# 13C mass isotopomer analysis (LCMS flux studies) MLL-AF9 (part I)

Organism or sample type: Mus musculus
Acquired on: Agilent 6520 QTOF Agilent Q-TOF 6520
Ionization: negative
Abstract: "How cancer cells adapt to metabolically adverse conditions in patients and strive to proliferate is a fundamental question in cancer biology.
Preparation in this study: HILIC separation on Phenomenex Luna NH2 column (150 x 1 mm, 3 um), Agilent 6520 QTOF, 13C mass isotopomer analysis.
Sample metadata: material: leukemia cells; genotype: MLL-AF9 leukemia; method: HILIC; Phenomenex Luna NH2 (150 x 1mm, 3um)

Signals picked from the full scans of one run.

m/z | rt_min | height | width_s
635.249 | 15.72 | 1.5e3 | 16
248.044 | 15.72 | 1.4e3 | 6
399.048 | 15.72 | 1.3e3 | 6
471.148 | 15.72 | 1.3e3 | 7
241.058 | 15.74 | 2.3e3 | 6
409.075 | 15.74 | 1.6e3 | 5
338.065 | 15.74 | 1.5e3 | 9
329.090 | 15.74 | 1.4e3 | 6
1079.527 | 15.75 | 5.3e3 | 9
719.348 | 15.75 | 4.3e3 | 9
558.061 | 15.75 | 2.3e3 | 16
157.124 | 15.75 | 2.0e3 | 20
210.931 | 15.75 | 2.0e3 | 27
381.997 | 15.75 | 1.4e3 | 14
205.035 | 15.75 | 1.4e3 | 9
132.031 | 15.75 | 1.2e3 | 8
280.022 | 15.79 | 2.2e3 | 5
235.179 | 15.79 | 1.5e3 | 51
465.159 | 15.79 | 1.5e3 | 18
121.029 | 15.80 | 5.0e3 | 9
328.049 | 15.80 | 3.0e3 | 10
165.019 | 15.80 | 2.7e3 | 7
330.064 | 15.80 | 2.0e3 | 6
210.999 | 15.82 | 3.9e3 | 9
380.985 | 15.82 | 3.9e3 | 9
382.990 | 15.82 | 2.9e3 | 10
647.067 | 15.82 | 2.2e3 | 6
150.978 | 15.82 | 1.7e3 | 8
630.110 | 15.82 | 1.2e3 | 7
672.098 | 15.84 | 3.2e3 | 7
673.100 | 15.84 | 2.6e3 | 6
674.105 | 15.84 | 2.0e3 | 6
263.006 | 15.84 | 1.6e3 | 21
134.046 | 15.85 | 4.0e3 | 11
697.133 | 15.85 | 2.5e3 | 7
653.139 | 15.85 | 2.0e3 | 7
478.980 | 15.85 | 1.6e3 | 6
112.936 | 15.87 | 4.2e3 | 8
419.984 | 15.87 | 2.7e3 | 10
261.059 | 15.87 | 2.2e3 | 8
